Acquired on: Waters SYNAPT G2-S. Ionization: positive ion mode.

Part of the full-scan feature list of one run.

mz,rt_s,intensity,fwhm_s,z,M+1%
370.8353,146,5.7e2,23,-,-
170.9780,146,4.2e2,56,-,-
226.8998,146,4.1e2,63,-,-
268.8774,146,3.7e2,20,-,-
165.9132,146,3.6e2,15,-,-
178.9093,146,3.0e2,79,-,-
200.9249,146,2.9e2,15,-,-
351.8350,146,2.9e2,28,-,-
202.8928,146,2.8e2,76,-,-
363.8162,146,2.6e2,44,-,-
339.8348,149,9.1e2,108,-,-
301.8453,149,7.3e2,28,-,-
255.8802,149,5.4e2,48,-,-
397.8337,149,4.5e2,79,-,-
280.8692,149,4.2e2,53,-,-
208.9116,149,4.1e2,51,-,-
371.8346,149,3.1e2,36,-,-
303.8425,149,2.9e2,28,-,-
292.8599,149,2.6e2,33,-,-
218.9384,149,1.8e2,33,-,-
412.7959,154,4.4e2,156,-,-
239.8821,154,4.2e2,48,-,-
166.9333,154,3.7e2,76,-,-
252.9045,154,3.1e2,49,-,-
191.9176,154,2.9e2,59,-,-
326.8313,154,2.8e2,31,-,-
319.8170,154,2.6e2,59,-,-
218.8674,158,6.5e2,156,-,-
262.8563,158,6.0e2,59,-,-
296.9043,158,5.2e2,69,-,-
133.9118,158,3.7e2,84,-,-
264.8607,158,3.4e2,123,-,-
223.9074,158,3.3e2,171,-,-
194.9084,158,3.1e2,53,-,-
364.8230,158,3.0e2,44,-,-
507.7413,158,3.0e2,31,-,-
441.7594,158,2.6e2,31,-,-
556.7184,158,2.4e2,84,-,-
114.9476,158,2.2e2,56,-,-
276.8847,158,2.0e2,31,-,-
